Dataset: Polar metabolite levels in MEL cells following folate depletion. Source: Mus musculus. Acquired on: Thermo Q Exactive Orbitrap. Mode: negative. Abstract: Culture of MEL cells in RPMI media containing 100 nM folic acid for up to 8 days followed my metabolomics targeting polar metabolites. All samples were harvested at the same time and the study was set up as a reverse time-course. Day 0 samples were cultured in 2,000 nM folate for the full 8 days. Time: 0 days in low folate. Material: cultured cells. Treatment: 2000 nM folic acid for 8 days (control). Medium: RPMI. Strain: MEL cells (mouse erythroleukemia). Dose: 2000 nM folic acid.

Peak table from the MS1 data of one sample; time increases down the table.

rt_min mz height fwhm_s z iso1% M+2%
9.11 248.024 7.4e4 9 - - -
9.11 129.025 7.3e4 9 - - -
9.11 396.085 6.8e4 9 - - -
9.14 161.046 3.2e5 18 - - -
9.14 321.047 3.0e5 18 - - -
9.14 130.088 2.6e5 20 - - -
9.14 380.049 2.3e5 16 - - -
9.14 116.960 1.9e5 18 - - -
9.14 374.115 1.8e5 11 - - -
9.14 346.562 1.8e5 14 - - -
9.14 219.176 1.4e5 18 - - -
9.14 241.218 1.4e5 18 - - -
9.14 283.265 1.3e5 20 - - -
9.14 283.031 1.2e5 14 - - -
9.14 116.072 1.2e5 18 - - -
9.14 190.008 8.7e4 20 - - -
9.14 101.061 7.7e4 14 - - -
9.14 116.973 6.6e4 11 - - -
9.14 326.189 6.0e4 14 - - -
9.14 163.062 5.7e4 11 - - -
9.14 168.082 4.3e4 9 - - -
9.18 90.972 4.2e5 18 - - -
9.18 397.081 2.7e5 18 - - -
9.18 408.061 2.7e5 14 - - -
9.18 143.035 2.5e5 20 - - -
9.18 135.971 2.3e5 20 - - -
9.18 212.076 1.8e5 16 - - -
9.18 90.028 1.7e5 34 - - -
9.18 538.084 1.5e5 9 - - -
9.18 125.900 1.3e5 11 - - -
9.18 102.056 1.1e5 18 - - -
9.18 149.034 1.1e5 16 - - -
9.18 406.045 1.0e5 14 - - -
9.18 379.017 9.7e4 9 - - -
9.18 692.117 9.5e4 9 - - -
9.18 339.201 8.4e4 16 - - -
9.18 149.046 8.3e4 16 - - -
9.18 419.070 8.2e4 9 - - -
9.18 336.328 7.9e4 16 - - -
9.18 297.154 7.6e4 14 - - -
